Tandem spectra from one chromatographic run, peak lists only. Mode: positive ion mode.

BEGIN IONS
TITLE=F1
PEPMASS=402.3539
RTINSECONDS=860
121.066 6
136.053 36
137.062 100
138.069 43
149.061 6
150.069 17
163.077 18
177.092 70
178.098 10
402.354 46
END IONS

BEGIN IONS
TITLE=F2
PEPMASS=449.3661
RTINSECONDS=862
149.026 8
153.092 16
165.093 12
187.077 13
189.134 8
275.252 9
312.874 8
319.260 11
359.351 9
449.365 100
END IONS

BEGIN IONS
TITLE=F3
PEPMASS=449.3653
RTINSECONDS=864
105.072 11
187.039 100
189.161 12
191.141 11
207.134 16
252.307 12
278.208 11
290.123 13
319.262 11
449.364 98
END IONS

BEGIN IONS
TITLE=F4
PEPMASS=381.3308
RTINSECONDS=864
95.085 6
174.116 18
185.111 6
186.119 10
187.125 68
188.131 11
200.129 8
366.305 18
367.312 5
381.331 100
END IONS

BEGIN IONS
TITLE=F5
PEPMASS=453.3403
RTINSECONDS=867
152.118 3
179.112 3
183.216 3
187.040 100
188.040 13
205.046 9
368.138 3
383.202 3
437.412 5
453.339 18
END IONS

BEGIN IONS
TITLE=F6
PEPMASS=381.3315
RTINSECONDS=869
173.110 10
185.111 7
186.118 14
187.126 96
188.128 12
199.125 9
200.132 6
213.141 6
366.307 13
381.332 100
END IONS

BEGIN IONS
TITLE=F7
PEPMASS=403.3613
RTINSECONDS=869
108.062 10
136.055 15
137.062 27
138.069 18
177.092 18
179.109 15
187.120 12
193.128 12
221.158 17
403.361 100
END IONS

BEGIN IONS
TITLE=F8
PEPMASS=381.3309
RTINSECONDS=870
174.117 7
186.118 10
187.126 100
188.128 16
199.126 14
200.134 6
213.141 7
366.308 13
367.308 6
381.331 87
END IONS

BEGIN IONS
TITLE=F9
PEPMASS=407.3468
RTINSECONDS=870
149.135 10
173.097 11
174.115 11
185.112 10
187.125 85
195.140 12
213.137 10
392.326 9
405.377 17
407.351 100
END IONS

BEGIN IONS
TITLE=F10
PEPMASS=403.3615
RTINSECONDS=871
121.064 23
137.060 31
149.062 21
151.077 43
165.105 24
177.094 23
179.109 29
187.125 31
227.158 21
403.362 100
END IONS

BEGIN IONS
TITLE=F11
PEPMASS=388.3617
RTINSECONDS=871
126.131 3
167.133 7
168.139 5
180.139 11
194.156 6
234.192 3
236.211 2
276.233 2
290.257 3
388.361 100
END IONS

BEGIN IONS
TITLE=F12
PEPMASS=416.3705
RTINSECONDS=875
122.075 4
123.084 7
135.081 5
150.070 25
151.078 100
152.083 23
164.087 4
177.092 7
191.109 26
416.369 31
END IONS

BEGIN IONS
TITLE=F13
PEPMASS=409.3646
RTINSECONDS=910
97.108 12
151.129 12
173.106 17
186.118 15
187.125 49
188.129 18
272.813 13
373.773 11
406.227 11
409.360 100
END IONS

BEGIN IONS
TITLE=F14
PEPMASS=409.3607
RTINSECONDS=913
173.108 5
174.117 6
186.114 8
187.124 71
188.125 12
199.122 5
200.131 9
213.137 9
394.330 8
409.362 100
END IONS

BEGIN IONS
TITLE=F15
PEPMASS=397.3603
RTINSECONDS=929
174.117 15
175.114 8
187.125 65
188.127 26
200.136 8
201.017 9
278.141 8
298.256 8
382.336 8
397.360 100
END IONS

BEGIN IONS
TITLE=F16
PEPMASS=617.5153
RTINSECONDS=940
151.116 5
191.183 5
215.034 5
216.260 5
268.069 6
321.168 5
321.243 62
321.296 6
322.245 15
617.512 100
END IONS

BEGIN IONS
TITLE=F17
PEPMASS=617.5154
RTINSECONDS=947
189.009 13
219.081 10
321.241 67
322.246 34
335.168 18
337.173 13
399.410 10
615.459 12
615.745 11
617.512 100
END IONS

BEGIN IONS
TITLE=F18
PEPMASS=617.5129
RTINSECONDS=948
235.049 29
321.242 92
323.261 33
324.270 34
335.165 33
336.172 30
337.169 59
353.174 41
576.789 28
617.511 100
END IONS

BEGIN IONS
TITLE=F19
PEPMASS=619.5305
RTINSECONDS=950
189.017 10
197.006 9
321.246 13
322.248 13
323.254 38
337.189 14
339.161 11
572.790 13
617.520 32
619.530 100
END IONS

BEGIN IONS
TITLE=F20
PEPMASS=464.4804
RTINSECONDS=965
155.003 12
170.187 12
171.083 13
171.187 13
174.986 12
183.179 15
273.106 14
310.344 14
396.189 13
464.483 100
END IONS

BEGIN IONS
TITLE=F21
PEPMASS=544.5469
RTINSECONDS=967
199.151 11
231.142 10
233.162 11
306.236 11
312.168 9
335.300 9
406.326 9
495.821 12
523.514 10
544.542 100
END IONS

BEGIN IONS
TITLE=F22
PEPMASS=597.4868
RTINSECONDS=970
142.940 12
157.102 9
158.918 7
158.964 9
226.951 11
301.216 18
362.955 7
507.554 7
595.565 9
597.484 100
END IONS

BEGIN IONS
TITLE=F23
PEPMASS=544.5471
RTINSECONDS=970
157.021 5
175.094 5
177.205 4
203.064 5
222.023 4
333.342 4
343.209 4
542.526 19
542.572 7
544.546 100
END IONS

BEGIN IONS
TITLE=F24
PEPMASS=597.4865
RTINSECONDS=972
142.940 6
158.965 10
164.920 3
226.954 16
247.177 2
301.215 19
302.210 5
319.259 10
320.261 4
597.486 100
END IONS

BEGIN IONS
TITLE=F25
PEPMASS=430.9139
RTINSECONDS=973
90.979 20
106.074 11
125.934 11
158.966 100
165.089 28
184.887 25
191.109 12
226.951 50
248.178 12
429.358 17
END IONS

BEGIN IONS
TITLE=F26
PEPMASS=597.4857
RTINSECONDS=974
135.114 4
142.937 4
158.962 5
226.951 7
301.215 15
313.229 4
317.249 4
319.261 10
346.789 4
597.484 100
END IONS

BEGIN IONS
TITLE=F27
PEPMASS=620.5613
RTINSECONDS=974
142.937 83
164.920 100
164.958 68
226.955 75
237.112 66
264.262 66
289.913 71
334.809 62
540.017 88
571.760 80
END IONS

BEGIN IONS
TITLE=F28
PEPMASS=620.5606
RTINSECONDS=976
133.085 51
164.922 50
191.190 55
199.000 51
263.253 52
333.817 52
415.963 72
494.070 53
540.010 100
617.490 55
END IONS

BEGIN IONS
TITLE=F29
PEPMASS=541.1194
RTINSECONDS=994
172.864 18
190.871 18
202.873 29
218.864 19
226.894 24
236.880 19
246.861 100
254.891 27
264.873 58
282.881 42
END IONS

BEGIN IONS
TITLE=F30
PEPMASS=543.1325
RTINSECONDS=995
172.861 37
190.870 41
202.871 32
208.884 22
218.867 16
226.893 30
246.863 68
254.890 35
264.871 100
282.882 42
END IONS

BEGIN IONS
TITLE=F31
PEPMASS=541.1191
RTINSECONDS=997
172.863 19
190.874 30
202.870 25
208.882 26
218.867 19
226.895 28
246.861 100
264.872 93
282.882 83
395.190 21
END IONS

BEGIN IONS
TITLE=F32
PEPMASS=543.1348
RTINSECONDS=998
190.872 27
202.874 24
208.881 28
218.867 21
226.896 27
236.877 20
246.862 76
254.887 23
264.873 100
282.884 50
END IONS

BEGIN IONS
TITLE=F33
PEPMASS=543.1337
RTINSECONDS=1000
172.863 24
190.872 29
202.872 20
208.886 26
218.866 20
236.877 20
246.860 100
254.886 15
264.872 97
282.884 68
END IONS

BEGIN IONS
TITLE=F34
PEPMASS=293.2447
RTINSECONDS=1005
91.056 21
107.084 33
109.100 20
115.962 100
116.961 29
117.958 54
131.082 20
133.969 42
135.115 18
227.952 21
END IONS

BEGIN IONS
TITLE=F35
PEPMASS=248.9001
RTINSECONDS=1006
113.965 11
114.964 12
115.960 100
133.968 34
134.006 11
142.995 10
165.915 18
174.900 18
192.908 20
224.928 11
END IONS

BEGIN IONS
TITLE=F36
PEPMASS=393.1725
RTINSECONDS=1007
109.105 17
165.036 23
307.134 25
310.146 21
311.164 42
312.167 20
327.158 83
329.179 100
330.179 18
347.185 28
END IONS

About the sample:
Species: Homo sapiens
Instrument: maXis
Study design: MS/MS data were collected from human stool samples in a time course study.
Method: maXis instrument, MS/MS
Material: stool
Study: Human Stool Study from Human Stool
